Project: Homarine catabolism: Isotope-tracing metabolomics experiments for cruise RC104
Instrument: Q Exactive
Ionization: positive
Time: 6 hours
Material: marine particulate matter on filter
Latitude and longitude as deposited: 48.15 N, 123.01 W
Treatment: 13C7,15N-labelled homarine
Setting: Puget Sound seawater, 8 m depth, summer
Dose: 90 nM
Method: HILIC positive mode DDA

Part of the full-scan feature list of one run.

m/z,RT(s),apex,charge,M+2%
610.0549,646,1.8e4,-,-
550.5612,646,1.7e4,-,-
193.1334,646,1.5e4,-,-
204.1229,646,1.4e4,-,-
725.0480,646,1.1e4,-,-
344.0409,648,4.6e4,-,-
604.0641,648,4.5e4,-,-
821.0694,648,2.3e4,-,-
143.1542,648,1.9e4,-,-
710.5692,648,1.1e4,-,-
182.9702,648,1.1e4,-,-
368.4954,648,1.0e4,-,-
89.0795,648,6.6e3,-,-
715.5445,648,6.3e3,-,-
90.0554,649,4.2e4,-,-
289.1389,649,3.7e4,-,-
715.5615,649,2.1e4,-,-
605.5616,649,1.2e4,-,-
178.0403,649,6.8e3,-,-
205.9862,650,3.0e4,-,-
217.9627,650,2.2e4,-,-
343.0052,650,1.4e4,-,-
184.9673,650,1.1e4,-,-
182.1174,650,1.1e4,-,-
82.0531,650,9.7e3,-,-
195.1224,650,7.8e3,-,-
244.1176,650,7.0e3,-,-
184.1807,650,6.9e3,-,-
259.1285,652,5.5e4,1,-
166.0531,652,5.4e4,-,-
186.9711,652,2.3e4,-,-
745.0916,652,1.2e4,-,-
126.1026,652,1.1e4,-,-
143.0638,652,1.0e4,-,-
91.0542,652,1.0e4,-,-
124.0063,652,9.8e3,-,-
126.0373,652,8.8e3,-,-
142.1225,652,8.8e3,-,-
114.0551,652,8.7e3,-,-
272.1423,652,8.2e3,-,-
170.0268,652,7.0e3,-,-
221.9635,652,6.3e3,-,-
219.9598,653,2.9e4,-,-
172.0066,653,1.2e4,-,-
313.1428,653,1.0e4,-,-
825.0636,653,7.5e3,-,-
101.1076,655,6.1e4,-,-
60.0581,655,4.1e4,-,-
712.5662,655,2.4e4,-,-
221.9570,655,1.8e4,-,-
183.9958,655,1.1e4,-,-
215.1454,655,9.4e3,-,-
213.0941,655,8.0e3,-,-
189.1346,655,8.0e3,-,-
164.0916,656,4.0e4,-,-
106.0421,656,3.7e4,-,-
134.0811,656,2.2e4,-,-
716.5601,656,1.1e4,-,-
608.0081,656,9.7e3,-,-
256.2631,656,8.1e3,-,-
191.1106,656,8.1e3,-,-
186.1851,656,7.3e3,-,-
117.1024,656,7.2e3,-,-
94.5460,657,4.4e4,-,-
98.9845,657,1.5e4,-,-
170.0095,657,1.5e4,-,-
366.4983,657,9.3e3,-,-
181.1625,657,7.9e3,-,-
168.0766,657,7.2e3,-,-
234.1333,657,6.6e3,-,-
247.0574,658,4.8e4,-,-
248.1238,658,3.8e4,-,-
95.0495,658,3.2e4,-,-
169.0276,658,1.7e4,-,-
156.9774,658,1.3e4,-,-
163.0730,658,1.1e4,-,-
288.9404,658,8.8e3,-,-
183.9833,660,3.2e4,-,-
213.9811,660,1.2e4,-,-
179.0636,660,7.8e3,-,-
181.9861,661,3.1e4,-,-
244.2017,661,2.4e4,-,-
103.0708,661,1.2e4,-,-
138.0218,661,9.4e3,-,-
144.1018,661,9.1e3,-,-
290.2685,661,8.6e3,-,-
210.0582,661,7.2e3,-,-
132.0655,661,6.9e3,-,-
174.9879,662,1.2e4,-,-
174.0872,662,1.0e4,-,-
147.0763,664,1.4e4,-,-
128.0706,664,1.0e4,-,-
199.9608,664,9.3e3,-,-
158.0811,664,8.5e3,-,-
171.9943,664,8.4e3,-,-
166.0831,664,7.9e3,-,-
160.9767,664,7.7e3,-,-
275.1346,665,3.2e4,-,-
207.9833,665,3.2e4,-,-
175.1076,665,3.1e4,-,-
117.9546,665,1.6e4,-,-
150.0792,665,9.3e3,-,-
103.0771,665,7.6e3,-,-
347.1444,667,4.0e4,-,-
104.0741,667,4.0e4,-,-
167.0864,667,2.8e4,-,-
151.0826,667,2.7e4,-,-
166.0893,667,1.8e4,-,-
160.1079,667,7.5e3,-,-
122.0845,668,1.8e4,-,-
107.0606,668,1.0e4,-,-
102.0738,668,9.0e3,-,-
112.0620,668,8.2e3,-,-
75.0941,668,7.3e3,-,-
65.0267,668,7.2e3,-,-
115.0595,668,7.2e3,-,-
111.0204,668,7.0e3,-,-
209.9805,669,1.5e4,-,-
548.0654,669,1.0e4,-,-
168.0766,669,6.9e3,-,-
198.0039,671,4.2e4,-,-
164.9597,671,2.8e4,-,-
176.9914,671,2.0e4,-,-
217.1181,671,1.6e4,-,-
112.0888,671,1.5e4,-,-
185.9871,671,1.4e4,-,-
191.1024,671,1.3e4,-,-
133.9679,671,1.1e4,-,-
160.0967,671,8.5e3,-,-
492.3227,671,6.8e3,-,-
170.9935,672,5.5e4,-,-
180.1050,672,4.0e4,-,-
195.0103,672,3.4e4,-,-
188.9681,672,1.1e4,-,-
247.1398,672,8.3e3,-,-
874.5721,672,7.5e3,-,-
115.5572,672,6.8e3,-,-
108.0577,672,6.7e3,-,-
145.1334,673,4.1e4,-,-
172.9907,673,4.1e4,-,-
196.1193,673,9.0e3,-,-
134.0964,673,7.7e3,-,-
99.0444,673,6.7e3,-,-
168.9605,675,5.9e4,-,-
94.5463,675,4.4e4,-,-
170.9575,675,4.2e4,-,-
117.0547,675,3.3e4,-,-
134.0996,675,1.4e4,-,-
185.0334,675,1.3e4,-,-
195.0129,675,1.2e4,-,-
153.9838,675,1.1e4,-,-
202.0033,675,9.5e3,-,-
197.1164,675,8.4e3,-,-
117.1024,675,6.6e3,-,-
89.0602,675,6.4e3,-,-
154.1337,675,6.2e3,-,-
142.0071,676,1.6e4,-,-
185.9804,676,1.6e4,-,-
366.4983,676,1.2e4,-,-
219.0472,676,9.5e3,-,-
187.1262,676,7.4e3,-,-
180.0728,676,7.2e3,-,-
174.9944,678,5.4e4,-,-
143.0450,678,2.1e4,-,-
132.9840,678,7.1e3,-,-
158.0963,678,7.1e3,-,-
90.5263,678,6.5e3,-,-
101.0349,678,6.3e3,-,-
159.0169,679,5.6e4,-,-
183.0337,679,4.2e4,-,-
166.9567,679,3.0e4,-,-
102.0552,679,2.7e4,-,-
73.0654,679,2.3e4,-,-
186.0274,679,1.6e4,-,-
175.0713,679,1.4e4,-,-
215.1454,679,1.4e4,-,-
220.1177,679,1.3e4,-,-
128.1182,679,8.5e3,-,-
154.9800,681,5.5e4,-,-
129.1022,681,4.6e4,-,-
95.0495,681,3.1e4,-,-
74.0606,681,2.9e4,-,-
161.0140,681,2.1e4,-,-
218.1385,681,1.4e4,-,-
138.0549,681,6.6e3,-,-
289.9291,682,2.6e4,-,-
291.9263,682,2.0e4,-,-
287.9320,682,1.9e4,-,-
296.8817,682,1.1e4,-,-
174.0104,682,1.1e4,-,-
140.0817,682,8.8e3,-,-
96.0448,682,7.0e3,-,-
143.0035,683,4.2e4,-,-
293.9300,683,3.0e4,-,-
291.9328,683,3.0e4,-,-
252.9035,683,1.8e4,-,-
132.0655,683,1.5e4,-,-
294.8846,683,1.4e4,-,-
305.9065,683,1.3e4,-,-
310.8621,683,1.3e4,-,-
295.9270,683,1.2e4,-,-
254.9006,683,7.5e3,-,-
265.9292,683,6.9e3,-,-
193.0528,685,5.6e4,-,-
82.0143,685,5.4e4,-,-
80.9484,685,3.4e4,-,-
198.9649,685,3.2e4,-,-
206.1022,685,2.4e4,-,-
214.9423,685,2.0e4,-,-
146.0810,685,2.0e4,-,-
173.9160,685,1.4e4,-,-
219.1337,685,1.2e4,-,-
217.8939,685,1.1e4,-,-
190.1184,685,9.5e3,-,-
121.0690,685,8.7e3,-,-
215.8969,685,8.5e3,-,-
214.9743,686,3.7e4,-,-
198.9969,686,2.5e4,-,-
296.0461,686,2.3e4,-,-
216.9715,686,1.8e4,-,-
127.0997,686,1.8e4,-,-
184.0371,686,7.6e3,-,-
298.0433,686,6.7e3,-,-
117.1136,687,5.2e4,-,-
94.5462,687,4.9e4,-,-
183.1603,687,2.4e4,-,-
133.0737,687,1.5e4,-,-
109.0763,687,1.5e4,-,-
210.0548,687,1.4e4,-,-
204.0866,687,1.4e4,-,-
180.9989,687,1.4e4,-,-
139.9723,687,1.3e4,-,-
155.9499,687,1.1e4,-,-
112.0759,689,4.7e4,-,-
155.0871,689,2.6e4,-,-
95.0495,689,2.5e4,-,-
268.0452,689,1.4e4,-,-
192.0092,689,1.2e4,-,-
147.0746,689,6.8e3,-,-
114.0664,689,6.5e3,-,-
148.0425,690,3.8e4,-,-
129.0658,690,2.7e4,-,-
156.9840,690,2.1e4,-,-
113.0712,690,9.5e3,-,-
235.1037,690,9.0e3,-,-
303.1182,690,8.6e3,-,-
251.0336,692,1.1e4,-,-
130.1339,692,1.0e4,-,-
134.0811,692,9.2e3,-,-
152.0374,692,6.2e3,-,-
194.0774,693,4.8e4,-,-
193.0434,693,1.9e4,-,-
198.0110,693,1.4e4,-,-
252.0677,693,1.4e4,-,-
227.0180,693,1.4e4,-,-
267.0111,693,1.2e4,-,-
222.0239,693,1.1e4,-,-
162.9843,693,9.4e3,-,-
196.0749,693,8.3e3,-,-
188.9910,693,7.7e3,-,-
230.0175,693,7.6e3,-,-
142.0032,693,6.9e3,-,-
230.0442,694,2.8e4,-,-
226.0212,694,1.2e4,-,-
169.9857,694,9.7e3,-,-
165.0303,694,7.5e3,-,-
139.0501,694,6.3e3,-,-
158.1651,696,5.1e4,-,-
148.0037,696,1.3e4,-,-
132.0428,696,7.4e3,-,-
117.1388,696,7.3e3,-,-
156.9905,697,5.4e4,-,-
86.0969,697,4.0e4,-,-
141.0063,697,3.9e4,-,-
95.0494,697,2.8e4,-,-
83.0151,697,1.7e4,-,-
223.0207,697,1.3e4,-,-
246.0217,697,1.2e4,-,-
229.0102,697,1.1e4,-,-
128.0178,697,9.9e3,-,-
368.9574,697,8.4e3,-,-
288.0346,697,8.3e3,-,-
152.0288,697,7.6e3,-,-
256.1654,697,6.9e3,-,-
287.0003,697,6.5e3,-,-
234.0693,699,1.4e4,-,-
396.9697,699,1.4e4,-,-
140.0667,699,9.5e3,-,-
107.0606,699,9.1e3,-,-
233.0353,699,7.4e3,-,-
225.0205,700,4.4e4,-,-
131.0815,700,1.5e4,-,-
115.0590,700,7.8e3,-,-
153.0505,700,6.3e3,-,-
256.2632,700,6.3e3,-,-
269.0102,702,2.9e4,1,28
267.9762,702,2.4e4,1,-
314.0003,702,2.1e4,-,-
204.1229,702,2.1e4,-,-
275.1234,702,1.5e4,-,-
245.9684,702,1.1e4,-,-
437.9962,702,9.9e3,-,-
179.0538,702,8.5e3,-,-
234.1333,702,8.5e3,-,-
275.0906,702,8.4e3,-,-
115.5573,702,8.1e3,-,-
136.9461,702,7.6e3,-,-
95.5459,702,7.5e3,-,-
208.1695,702,6.4e3,-,-
439.9938,702,6.2e3,-,-
314.9974,703,2.4e4,-,-
241.0186,703,2.0e4,-,-
240.0219,703,1.7e4,-,-
254.9656,703,8.8e3,-,-
240.1421,703,7.6e3,-,-
201.0011,703,7.0e3,-,-
239.0211,705,4.3e4,-,-
95.0495,705,3.2e4,-,-
223.9865,705,2.3e4,-,-
171.0763,705,1.8e4,-,-
496.9171,705,1.1e4,-,-
115.9642,705,9.7e3,-,-
184.1807,705,8.7e3,-,-
286.1128,705,7.5e3,-,-
183.0284,706,6.2e4,-,-
165.0639,706,2.5e4,-,-
233.9803,706,1.8e4,-,-
202.1072,706,1.7e4,-,-
117.0660,706,1.5e4,-,-
139.9878,706,9.8e3,-,-
289.9580,706,9.1e3,-,-
65.0267,706,7.9e3,-,-
117.1024,706,7.7e3,-,-
324.2165,706,7.6e3,-,-
173.0920,707,2.0e4,-,-
151.0897,707,1.5e4,-,-
169.0582,707,1.1e4,-,-
362.9270,707,1.1e4,-,-
229.9497,707,1.0e4,-,-
414.9801,707,9.1e3,-,-
202.9178,707,9.0e3,-,-
135.0603,707,8.7e3,-,-
345.9415,707,7.5e3,-,-
290.2685,707,7.2e3,-,-
224.9872,707,7.2e3,-,-
188.9414,707,7.1e3,-,-
206.9339,707,7.0e3,-,-
512.8944,707,6.3e3,-,-
151.0834,707,6.1e3,-,-
88.0892,707,6.1e3,-,-
148.0733,709,6.1e4,-,-
136.0636,709,3.7e4,-,-
101.0713,709,3.3e4,-,-
253.9645,709,3.1e4,-,-
135.0474,709,2.8e4,-,-
88.0583,709,1.5e4,-,-
236.9531,709,1.2e4,-,-
134.0632,709,9.7e3,-,-
220.9898,709,7.6e3,-,-
285.1999,709,7.4e3,-,-
317.0777,709,7.3e3,-,-
198.0170,709,7.2e3,-,-
158.9810,709,6.9e3,-,-
85.0419,709,6.8e3,-,-
242.0196,709,6.4e3,-,-
135.0666,710,5.5e4,-,-
94.5461,710,4.8e4,-,-
132.1019,710,4.3e4,-,-
124.0039,710,2.7e4,-,-
131.0469,710,2.6e4,-,-
210.0722,710,1.8e4,-,-
152.0868,710,1.5e4,-,-
226.0496,710,8.3e3,-,-
168.0253,710,8.0e3,-,-
255.9621,710,8.0e3,-,-
237.9871,712,4.3e4,-,-
318.1118,712,3.3e4,-,-
334.1320,712,2.7e4,-,-
220.9194,712,2.7e4,-,-
89.0553,712,1.4e4,-,-
303.9587,712,1.4e4,-,-
140.0042,712,1.4e4,-,-
346.9495,712,1.4e4,-,-
150.0864,712,1.2e4,-,-
412.9471,712,1.1e4,-,-
143.0550,712,1.1e4,-,-
453.9736,712,8.0e3,-,-
187.1262,712,7.4e3,-,-
204.0866,712,6.6e3,-,-
345.9155,713,1.3e4,-,-
389.9053,713,8.9e3,-,-
259.0080,713,7.6e3,-,-
161.0920,713,6.5e3,-,-
199.0413,715,4.2e4,-,-
261.9459,715,2.2e4,-,-
222.9524,715,1.2e4,-,-
198.0113,715,9.1e3,-,-
170.1287,715,7.7e3,-,-
226.9363,715,6.6e3,-,-
358.2008,715,6.5e3,-,-
